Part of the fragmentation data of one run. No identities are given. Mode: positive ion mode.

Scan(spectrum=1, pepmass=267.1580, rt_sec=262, mz_array=np.array([99.0423,115.0731,117.0842,118.0931,119.0889,207.2103,208.1701,237.1665,243.0531,267.1561]), intensity_array=np.array([17,21,17,24,21,26,17,24,22,100]))

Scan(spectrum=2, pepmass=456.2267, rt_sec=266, mz_array=np.array([182.1271,187.8836,211.0941,212.0948,219.0795,239.1249,240.1283,267.1244,441.7004,456.2298]), intensity_array=np.array([15,20,22,17,15,100,29,35,16,85]))

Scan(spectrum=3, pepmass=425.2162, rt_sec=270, mz_array=np.array([123.0833,145.1044,151.1089,195.0991,207.1016,225.1562,323.1403,347.2339,375.2568,425.2138]), intensity_array=np.array([52,49,69,56,56,58,56,57,49,100]))

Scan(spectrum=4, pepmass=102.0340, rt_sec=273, mz_array=np.array([79.0166,88.0231,97.0288,97.0483,100.0301]), intensity_array=np.array([100,53,86,57,32]))

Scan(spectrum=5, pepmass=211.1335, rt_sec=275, mz_array=np.array([86.9277,105.0368,149.0564,151.1626,152.0021,163.0842,173.1014,188.1072,193.1243,211.1352]), intensity_array=np.array([43,92,100,41,52,65,50,36,72,52]))

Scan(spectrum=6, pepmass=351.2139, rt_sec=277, mz_array=np.array([107.0832,117.0906,133.0612,158.0687,224.0061,234.1452,249.0274,331.2198,349.2031,351.2126]), intensity_array=np.array([39,40,35,36,35,39,38,36,40,100]))

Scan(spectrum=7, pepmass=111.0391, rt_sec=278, mz_array=np.array([81.9089,87.0064,99.0107]), intensity_array=np.array([4,43,100]))

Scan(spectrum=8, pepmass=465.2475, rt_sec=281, mz_array=np.array([133.0658,135.0849,147.1157,153.0898,279.1273,297.1304,355.2403,429.1920,430.2034,465.2498]), intensity_array=np.array([69,48,52,50,64,100,48,70,73,59]))

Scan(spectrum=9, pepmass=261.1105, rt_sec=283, mz_array=np.array([109.1026,121.0844,123.0811,143.1046,209.1551,216.0098,232.1329,238.1104,243.1306,261.1117]), intensity_array=np.array([38,29,31,19,45,28,42,41,23,100]))

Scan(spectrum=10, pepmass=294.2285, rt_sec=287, mz_array=np.array([101.0546,127.1165,171.1378,172.1400,181.0582,219.1532,229.0777,247.0894,277.1410,277.2147]), intensity_array=np.array([16,19,100,41,23,17,16,16,16,40]))

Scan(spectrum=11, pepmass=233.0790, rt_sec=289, mz_array=np.array([116.0367,124.0776,168.1081,180.0217,189.1008,193.0716,209.0916,210.1277,223.1350,233.0754]), intensity_array=np.array([60,54,42,38,47,44,55,50,44,100]))

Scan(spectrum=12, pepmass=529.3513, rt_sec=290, mz_array=np.array([99.0434,163.0561,169.0476,170.0468,195.1374,255.1314,336.2202,337.2636,493.3032,529.3446]), intensity_array=np.array([20,20,18,20,20,19,22,18,18,100]))

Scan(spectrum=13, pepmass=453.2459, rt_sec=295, mz_array=np.array([144.1194,182.0922,207.0415,217.1184,219.1414,321.6731,411.1711,419.2409,451.2603,453.2427]), intensity_array=np.array([31,35,40,41,42,41,35,38,38,100]))

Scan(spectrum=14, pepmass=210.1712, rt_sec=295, mz_array=np.array([97.1012,98.9750,109.1025,113.0983,149.0604,150.0769,165.1265,169.1227,175.0963,193.9650]), intensity_array=np.array([60,40,33,50,100,16,37,45,40,38]))

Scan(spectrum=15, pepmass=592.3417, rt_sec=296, mz_array=np.array([154.0604,211.1290,218.1214,227.1304,281.1532,322.1689,474.3055,537.5917,574.5311,589.3377]), intensity_array=np.array([85,74,73,80,77,77,81,83,100,94]))

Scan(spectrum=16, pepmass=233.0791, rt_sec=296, mz_array=np.array([155.0713,173.1170,176.0246,188.1044,194.0536,210.0681,213.0871,217.1067,222.0793,233.0806]), intensity_array=np.array([28,37,43,28,28,44,42,33,33,100]))

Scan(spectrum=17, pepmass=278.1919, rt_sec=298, mz_array=np.array([175.0817,191.0862,191.1211,202.1620,205.0981,219.1767,221.2358,231.0558,233.1304,278.1952]), intensity_array=np.array([68,55,52,47,42,43,48,39,100,68]))

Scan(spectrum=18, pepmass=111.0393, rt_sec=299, mz_array=np.array([78.0002,87.0055,88.0209,91.0266,97.0287,99.0107,101.0926,109.0195,109.0423]), intensity_array=np.array([61,93,92,92,100,97,27,81,98]))

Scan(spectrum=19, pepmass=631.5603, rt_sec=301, mz_array=np.array([261.1810,268.1113,280.2617,287.1446,298.2838,316.2795,355.1876,368.9828,438.2144,615.3574]), intensity_array=np.array([48,61,100,56,56,73,47,52,48,51]))

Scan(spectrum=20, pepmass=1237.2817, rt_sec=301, mz_array=np.array([270.1790,280.2737,298.2795,316.2818,316.3470,317.2847,446.1107,683.2485,1056.2354,1220.8376]), intensity_array=np.array([35,41,35,100,40,41,42,37,35,39]))

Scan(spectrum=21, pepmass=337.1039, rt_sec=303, mz_array=np.array([109.0340,123.1141,151.0771,151.1724,176.0748,226.0908,239.0561,287.1212,335.2189,337.1012]), intensity_array=np.array([41,45,48,39,61,53,41,47,43,100]))

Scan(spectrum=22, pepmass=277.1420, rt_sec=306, mz_array=np.array([123.0501,133.0648,134.0699,178.0853,179.0203,194.1312,208.0065,235.0770,244.0799,253.0971]), intensity_array=np.array([30,100,32,35,37,32,29,31,28,36]))

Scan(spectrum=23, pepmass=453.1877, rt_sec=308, mz_array=np.array([133.0658,169.0943,194.1063,227.1202,246.1279,255.1252,267.1228,319.1537,451.3057,453.1855]), intensity_array=np.array([24,24,22,23,19,21,22,23,19,100]))

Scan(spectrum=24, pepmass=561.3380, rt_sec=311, mz_array=np.array([197.1173,211.1434,263.2251,288.9227,359.2333,487.6855,507.4799,515.3066,535.9888,561.3350]), intensity_array=np.array([44,36,33,36,56,34,34,36,33,100]))

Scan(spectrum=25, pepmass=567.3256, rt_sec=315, mz_array=np.array([162.0751,251.1312,266.1617,279.1599,290.1742,314.1339,412.1630,529.2718,565.3318,565.3687]), intensity_array=np.array([71,73,83,75,80,100,71,73,72,80]))

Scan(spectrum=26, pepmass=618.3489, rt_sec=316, mz_array=np.array([93.0692,125.0938,191.1043,227.1247,228.1276,413.2185,583.3091,583.3909,584.3187,618.3477]), intensity_array=np.array([38,42,40,95,59,41,100,40,46,49]))

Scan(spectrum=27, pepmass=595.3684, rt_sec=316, mz_array=np.array([205.9500,219.1411,281.2529,382.2861,395.9874,413.1926,421.1753,529.7519,568.5185,593.3623]), intensity_array=np.array([99,88,99,90,94,93,93,97,100,99]))

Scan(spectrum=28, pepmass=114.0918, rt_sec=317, mz_array=np.array([90.5586,114.0912]), intensity_array=np.array([13,100]))

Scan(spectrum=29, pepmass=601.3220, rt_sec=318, mz_array=np.array([109.0650,172.1191,182.1295,193.1019,249.1432,274.0878,437.2159,585.3256,598.3234,599.3202]), intensity_array=np.array([28,24,24,24,22,22,29,57,100,31]))

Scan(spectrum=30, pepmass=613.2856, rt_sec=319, mz_array=np.array([205.0324,297.0344,305.1821,343.2664,353.2158,425.1876,453.2052,455.2363,592.5673,613.2911]), intensity_array=np.array([43,43,51,43,48,54,45,49,70,100]))

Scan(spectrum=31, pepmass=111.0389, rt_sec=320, mz_array=np.array([88.0228,90.0091,96.0122,97.0267,99.0145,101.0946]), intensity_array=np.array([86,54,100,26,48,15]))

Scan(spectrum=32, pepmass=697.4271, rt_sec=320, mz_array=np.array([129.1011,175.0291,175.0475,245.0686,322.3366,375.0603,438.2063,499.2068,510.3278,697.4239]), intensity_array=np.array([12,13,12,12,15,17,12,12,12,100]))

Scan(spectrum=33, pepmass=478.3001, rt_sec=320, mz_array=np.array([132.0907,149.0922,189.1163,203.1327,217.1390,223.1115,245.1384,273.1762,373.2607,443.2668]), intensity_array=np.array([37,28,68,28,29,30,100,44,32,48]))

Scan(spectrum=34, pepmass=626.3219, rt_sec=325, mz_array=np.array([187.1079,225.1114,249.0746,341.2257,365.1385,399.2345,437.2074,556.3559,600.3311,626.3218]), intensity_array=np.array([26,24,26,26,24,30,33,30,40,100]))

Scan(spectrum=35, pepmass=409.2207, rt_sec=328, mz_array=np.array([103.0588,112.1488,127.1075,133.0726,153.1020,243.0993,255.0235,365.2423,393.1839,409.2223]), intensity_array=np.array([58,51,47,47,51,60,67,46,62,100]))

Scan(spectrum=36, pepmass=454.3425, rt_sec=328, mz_array=np.array([107.0585,125.0961,179.1479,221.1233,246.1869,251.2060,406.3036,420.3069,422.3472,454.3442]), intensity_array=np.array([68,68,95,99,71,100,78,73,85,99]))

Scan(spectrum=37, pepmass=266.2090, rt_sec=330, mz_array=np.array([95.0823,125.0561,136.0799,137.1348,140.1473,205.1151,219.0854,224.1429,261.9688,266.2059]), intensity_array=np.array([27,21,18,33,25,26,20,19,20,100]))

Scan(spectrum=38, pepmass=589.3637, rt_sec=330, mz_array=np.array([241.1414,245.1383,369.2616,381.2415,401.2530,432.1928,432.2838,519.7884,536.4399,571.3399]), intensity_array=np.array([42,34,34,48,70,33,37,34,34,100]))

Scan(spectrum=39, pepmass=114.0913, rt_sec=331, mz_array=np.array([91.5451,114.0914]), intensity_array=np.array([11,100]))

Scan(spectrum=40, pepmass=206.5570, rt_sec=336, mz_array=np.array([105.0343,106.0366,131.0486,160.9882,164.9834,179.0044,189.1200,195.0501,197.0121,204.0526]), intensity_array=np.array([100,10,11,11,11,10,13,36,14,25]))

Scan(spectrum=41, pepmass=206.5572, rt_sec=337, mz_array=np.array([100.9886,105.0332,106.0366,160.9903,179.0096,180.0058,195.0583,197.0128,204.0533]), intensity_array=np.array([14,100,31,26,12,15,15,16,29]))

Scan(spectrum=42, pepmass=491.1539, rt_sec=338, mz_array=np.array([149.0594,155.1059,188.0907,201.0893,304.1690,334.0961,349.1924,416.1035,475.1081,489.2908]), intensity_array=np.array([38,23,24,23,23,100,23,30,37,30]))

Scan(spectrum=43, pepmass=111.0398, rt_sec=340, mz_array=np.array([87.0000,88.0220,97.0327]), intensity_array=np.array([83,90,100]))

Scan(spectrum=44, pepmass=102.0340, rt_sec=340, mz_array=np.array([79.0174,88.0231,88.1143,97.0302,100.0340]), intensity_array=np.array([20,100,6,58,12]))

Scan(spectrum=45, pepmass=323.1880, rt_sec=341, mz_array=np.array([75.0268,83.0807,85.1026,101.0946,109.1025,123.1151,183.1762,191.0798,201.1937,323.1861]), intensity_array=np.array([24,21,26,25,31,22,100,27,31,25]))

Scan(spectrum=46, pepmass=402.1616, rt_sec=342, mz_array=np.array([121.0975,214.9941,227.0573,259.0138,263.0812,267.1780,276.1490,379.1499,379.2104,399.7549]), intensity_array=np.array([46,59,47,65,51,50,50,100,54,54]))

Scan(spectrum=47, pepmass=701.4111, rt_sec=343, mz_array=np.array([137.1046,149.0996,159.1228,184.0748,199.1013,285.1492,293.2065,343.2559,346.1717,685.4022]), intensity_array=np.array([70,67,70,79,83,75,90,67,100,87]))

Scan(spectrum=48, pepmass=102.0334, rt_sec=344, mz_array=np.array([79.0221,88.0293,91.0305,97.0283,98.0025]), intensity_array=np.array([54,100,35,59,9]))

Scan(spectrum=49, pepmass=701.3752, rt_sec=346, mz_array=np.array([140.0720,159.1202,181.0823,245.1402,265.1607,367.1676,404.2110,654.3658,699.4231,701.3654]), intensity_array=np.array([29,37,28,37,30,33,32,37,29,100]))

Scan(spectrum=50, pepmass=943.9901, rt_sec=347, mz_array=np.array([289.1224,305.7837,320.1669,328.1808,340.2387,439.2767,615.3334,715.3250,731.3700,943.9883]), intensity_array=np.array([27,27,26,26,30,30,25,29,34,100]))

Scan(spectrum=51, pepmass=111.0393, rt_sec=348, mz_array=np.array([77.9968,87.0066,88.1105,88.9260,91.0248,99.0137]), intensity_array=np.array([100,67,12,28,59,46]))

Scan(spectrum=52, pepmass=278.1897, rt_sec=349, mz_array=np.array([95.0882,121.0713,140.0674,191.0799,207.1017,210.0531,218.1127,221.1147,233.1244,278.1916]), intensity_array=np.array([44,37,44,34,43,33,35,31,34,100]))

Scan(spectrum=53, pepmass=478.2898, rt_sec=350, mz_array=np.array([91.0550,199.9717,209.0543,211.1001,219.0030,314.2010,316.9945,337.2820,370.7071,373.1946]), intensity_array=np.array([88,84,84,90,88,100,81,81,90,82]))

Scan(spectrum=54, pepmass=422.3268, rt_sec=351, mz_array=np.array([134.1066,143.0308,225.0874,271.1798,285.1102,320.2875,357.1723,364.1946,392.0928,422.3261]), intensity_array=np.array([18,16,22,20,18,18,18,20,19,100]))

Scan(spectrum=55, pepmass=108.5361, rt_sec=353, mz_array=np.array([87.0015,98.0142,98.5116]), intensity_array=np.array([54,40,100]))

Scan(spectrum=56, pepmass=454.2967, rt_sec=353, mz_array=np.array([111.0485,164.9554,265.1316,282.2782,290.1643,322.1618,323.1938,365.2540,392.2426,437.2539]), intensity_array=np.array([46,36,37,100,43,45,40,53,40,42]))

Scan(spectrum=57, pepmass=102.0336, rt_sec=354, mz_array=np.array([84.9613,88.0229,93.0674,97.0307,100.0280]), intensity_array=np.array([46,100,23,70,49]))

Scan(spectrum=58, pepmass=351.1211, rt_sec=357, mz_array=np.array([84.0912,153.0873,229.0777,252.0986,273.0951,278.1313,314.2080,315.0861,346.1844,351.1213]), intensity_array=np.array([36,24,25,33,30,29,25,32,25,100]))

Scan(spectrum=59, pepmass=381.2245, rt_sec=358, mz_array=np.array([115.0751,167.0711,209.1492,245.0802,255.1506,266.7816,297.1476,350.2110,377.2502,381.2276]), intensity_array=np.array([27,31,40,36,35,29,38,30,30,100]))

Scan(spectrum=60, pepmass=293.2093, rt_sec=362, mz_array=np.array([123.0831,133.1001,165.0906,178.9351,226.9522,267.0803,272.1102,275.2213,277.2202,293.2079]), intensity_array=np.array([47,33,40,45,35,42,34,34,32,100]))

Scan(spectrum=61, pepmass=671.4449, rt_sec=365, mz_array=np.array([140.0648,141.0878,243.1799,251.1650,277.1573,307.0150,345.2250,367.2510,485.3262,671.4452]), intensity_array=np.array([24,28,28,26,24,26,27,52,42,100]))

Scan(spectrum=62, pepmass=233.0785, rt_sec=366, mz_array=np.array([133.0474,145.0970,162.1030,178.1966,189.7711,210.9613,216.8927,233.0793]), intensity_array=np.array([31,52,38,38,14,48,35,100]))

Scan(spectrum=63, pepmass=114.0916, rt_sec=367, mz_array=np.array([113.7228,113.9964,114.0580,114.0911]), intensity_array=np.array([19,5,12,100]))

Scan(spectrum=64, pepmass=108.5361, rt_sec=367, mz_array=np.array([87.0018,89.6059,96.0092,97.5129,98.5119,99.5891,106.5367]), intensity_array=np.array([100,11,45,74,43,10,60]))

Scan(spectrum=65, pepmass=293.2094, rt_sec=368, mz_array=np.array([89.0591,94.0152,97.0639,135.1122,187.1132,210.0845,255.2521,258.1122,275.1988,276.2116]), intensity_array=np.array([100,93,100,78,86,81,81,83,86,90]))

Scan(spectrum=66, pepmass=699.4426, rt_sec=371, mz_array=np.array([125.0628,193.0745,310.1757,413.2576,511.3422,660.3615,679.4243,681.3584,697.4231,699.4465]), intensity_array=np.array([16,15,18,15,31,19,16,16,16,100]))

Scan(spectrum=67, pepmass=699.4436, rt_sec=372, mz_array=np.array([135.0868,199.2021,263.1928,295.2077,341.0859,450.9609,501.2162,663.4026,697.4237,699.4465]), intensity_array=np.array([17,17,20,17,22,18,21,27,29,100]))

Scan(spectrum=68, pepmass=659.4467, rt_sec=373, mz_array=np.array([109.1046,135.1215,137.1347,145.1115,259.1705,486.3036,621.3835,623.4299,641.4428,642.4514]), intensity_array=np.array([33,30,32,31,33,29,42,92,100,30]))

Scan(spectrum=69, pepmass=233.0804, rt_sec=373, mz_array=np.array([105.0339,133.1002,144.0573,145.0636,188.1371,217.1418,220.1430,233.0802]), intensity_array=np.array([31,12,31,31,39,24,50,100]))

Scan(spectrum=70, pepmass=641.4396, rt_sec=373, mz_array=np.array([137.1311,167.1097,191.1788,192.1145,297.1786,299.8645,605.4202,606.4888,624.4439,641.4481]), intensity_array=np.array([100,32,29,32,34,31,30,28,45,35]))

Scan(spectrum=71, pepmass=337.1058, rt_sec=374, mz_array=np.array([95.0842,97.0659,193.0497,225.1114,235.9098,263.1639,275.1984,285.1439,335.2953,337.1084]), intensity_array=np.array([39,38,34,25,28,31,29,26,36,100]))

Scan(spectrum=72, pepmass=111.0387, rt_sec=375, mz_array=np.array([75.0802,88.0265,88.0676,88.9691,97.0267,98.8524,100.0320,101.0086,108.9551,109.0236]), intensity_array=np.array([84,96,36,29,81,32,75,70,52,100]))

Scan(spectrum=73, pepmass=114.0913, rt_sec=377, mz_array=np.array([114.0912,114.3746]), intensity_array=np.array([100,10]))

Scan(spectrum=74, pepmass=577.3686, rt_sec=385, mz_array=np.array([128.1158,230.1530,309.1716,327.1332,369.1890,417.3534,542.3383,570.7061,575.2905,575.3226]), intensity_array=np.array([23,28,36,25,25,23,28,25,100,36]))

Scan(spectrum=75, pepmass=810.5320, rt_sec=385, mz_array=np.array([86.1048,99.0462,133.0857,134.8813,177.1124,241.1938,247.2612,378.0846,458.3066,810.5230]), intensity_array=np.array([39,41,47,50,52,45,45,43,44,100]))

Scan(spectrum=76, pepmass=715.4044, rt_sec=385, mz_array=np.array([111.1197,221.1411,227.1271,317.1537,353.2234,455.3726,495.2499,697.4053,713.4254,715.4124]), intensity_array=np.array([27,33,31,33,27,100,35,32,31,48]))

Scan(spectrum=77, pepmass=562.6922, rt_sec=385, mz_array=np.array([102.0683,124.0821,202.0913,227.1291,232.1230,271.1700,281.1664,356.2187,361.2301,560.3307]), intensity_array=np.array([81,90,83,91,100,100,81,87,80,91]))

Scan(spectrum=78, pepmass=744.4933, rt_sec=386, mz_array=np.array([89.0610,133.0875,144.0789,310.2178,451.2145,483.3752,569.3348,736.9932,741.4996,744.4894]), intensity_array=np.array([84,84,53,54,73,85,55,56,77,100]))

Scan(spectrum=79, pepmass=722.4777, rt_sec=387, mz_array=np.array([89.0573,127.1614,162.0551,221.1400,253.1066,404.0192,673.2827,714.4636,719.5311,722.4713]), intensity_array=np.array([40,39,45,47,42,40,40,42,54,100]))

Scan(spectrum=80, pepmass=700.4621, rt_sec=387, mz_array=np.array([133.0659,133.0869,177.1130,183.1077,247.2052,374.7678,691.9678,692.4510,698.4239,700.4678]), intensity_array=np.array([32,100,47,32,54,33,54,31,31,54]))

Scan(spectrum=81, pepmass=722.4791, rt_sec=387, mz_array=np.array([85.1006,87.0482,102.0824,124.0777,177.1123,221.1442,261.0751,650.9093,718.5234,722.4751]), intensity_array=np.array([53,62,59,58,100,57,53,61,81,92]))

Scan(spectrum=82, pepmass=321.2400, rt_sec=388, mz_array=np.array([121.0122,153.0064,237.0899,285.1674,298.6747,303.1812,303.2234,304.1877,306.3017,321.2390]), intensity_array=np.array([23,29,28,22,26,26,25,39,22,100]))

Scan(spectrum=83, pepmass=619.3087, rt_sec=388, mz_array=np.array([133.0911,221.1451,300.0883,319.2639,377.7138,388.1234,425.3024,499.3690,617.3834,619.3094]), intensity_array=np.array([13,12,13,13,12,12,16,13,12,100]))

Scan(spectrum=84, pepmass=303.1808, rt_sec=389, mz_array=np.array([89.0629,93.0770,121.0997,171.0182,188.0881,199.0956,237.0939,238.9086,269.2519,285.2917]), intensity_array=np.array([79,100,99,74,83,80,79,74,79,80]))

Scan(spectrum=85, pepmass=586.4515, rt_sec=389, mz_array=np.array([133.0857,177.1057,188.1017,217.1624,224.1460,567.4105,568.3201,569.4260,570.4305,586.4499]), intensity_array=np.array([27,20,17,17,16,19,17,54,16,100]))

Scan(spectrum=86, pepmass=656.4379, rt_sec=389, mz_array=np.array([133.0833,177.1117,210.1135,279.1771,294.2693,468.2808,561.3970,562.4039,648.4467,650.9183]), intensity_array=np.array([73,89,65,79,71,73,100,89,67,66]))

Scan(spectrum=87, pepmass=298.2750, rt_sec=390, mz_array=np.array([95.0829,109.1031,123.1185,131.0259,151.1504,181.1546,189.1748,260.1317,279.2299,298.2782]), intensity_array=np.array([100,67,51,54,57,50,80,53,66,55]))

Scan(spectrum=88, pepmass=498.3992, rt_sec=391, mz_array=np.array([81.0726,89.0613,133.0876,177.1157,327.2040,385.2502,450.2818,481.3740,482.3741,498.4041]), intensity_array=np.array([20,20,20,24,35,20,25,53,25,100]))

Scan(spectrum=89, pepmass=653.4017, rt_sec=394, mz_array=np.array([151.1137,185.1470,227.1417,257.1041,271.2618,283.1501,436.2527,449.2882,494.4169,653.4036]), intensity_array=np.array([24,26,27,34,26,25,26,26,27,100]))

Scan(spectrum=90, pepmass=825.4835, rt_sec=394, mz_array=np.array([227.1295,228.1353,245.1388,280.1308,313.2708,337.1763,483.3696,484.3562,501.4969,821.9114]), intensity_array=np.array([53,33,33,33,69,30,100,33,38,36]))

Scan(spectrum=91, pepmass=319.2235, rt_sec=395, mz_array=np.array([97.1051,107.0647,201.1598,227.0602,245.0997,283.2637,299.2176,304.2662,317.2033,319.2207]), intensity_array=np.array([16,17,17,21,21,12,24,15,15,100]))

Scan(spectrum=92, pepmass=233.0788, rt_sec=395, mz_array=np.array([88.9653,156.0184,230.9379,233.0771]), intensity_array=np.array([52,48,60,100]))

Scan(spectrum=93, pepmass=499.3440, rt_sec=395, mz_array=np.array([142.9975,163.1526,205.1350,211.1579,227.1261,274.0354,334.2041,444.3168,480.3119,487.9929]), intensity_array=np.array([93,78,89,100,78,76,83,83,88,100]))

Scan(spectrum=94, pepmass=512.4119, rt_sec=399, mz_array=np.array([89.0572,113.1300,211.1290,227.1313,245.1389,245.2242,271.1471,329.2292,495.3870,505.8600]), intensity_array=np.array([86,55,72,78,100,60,55,58,83,54]))

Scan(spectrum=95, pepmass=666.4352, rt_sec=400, mz_array=np.array([101.0287,155.0986,173.1145,184.0735,319.2260,410.9617,648.5027,663.4066,663.4615,666.4264]), intensity_array=np.array([21,20,21,100,29,25,21,24,28,99]))

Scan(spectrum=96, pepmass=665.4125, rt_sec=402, mz_array=np.array([153.0924,184.0762,261.2135,294.8360,341.2149,441.3041,477.1503,648.4675,663.4615,663.4750]), intensity_array=np.array([46,100,41,43,43,47,41,53,45,49]))

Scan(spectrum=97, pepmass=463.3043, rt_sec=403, mz_array=np.array([89.0618,137.1069,183.0754,195.1283,257.2317,362.2192,362.7281,373.7075,454.8365,463.2977]), intensity_array=np.array([57,44,42,52,56,66,48,91,42,100]))

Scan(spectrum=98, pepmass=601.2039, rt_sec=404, mz_array=np.array([95.0842,133.0841,147.1059,164.0756,283.1628,381.1069,415.2492,475.2234,483.3226,601.2032]), intensity_array=np.array([17,31,15,13,14,19,15,14,14,100]))

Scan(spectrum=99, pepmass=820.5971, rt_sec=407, mz_array=np.array([116.8454,137.0602,187.1539,280.0540,449.2794,643.3734,655.3845,728.3719,772.4447,820.6014]), intensity_array=np.array([24,23,22,29,21,26,21,22,26,100]))

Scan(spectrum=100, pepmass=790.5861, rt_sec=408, mz_array=np.array([107.0852,110.8473,164.1163,175.0964,177.1154,267.0900,466.2820,730.8204,737.4942,790.5808]), intensity_array=np.array([21,20,28,45,26,23,21,21,20,100]))

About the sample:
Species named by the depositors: Homo sapiens
MS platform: maXis
Study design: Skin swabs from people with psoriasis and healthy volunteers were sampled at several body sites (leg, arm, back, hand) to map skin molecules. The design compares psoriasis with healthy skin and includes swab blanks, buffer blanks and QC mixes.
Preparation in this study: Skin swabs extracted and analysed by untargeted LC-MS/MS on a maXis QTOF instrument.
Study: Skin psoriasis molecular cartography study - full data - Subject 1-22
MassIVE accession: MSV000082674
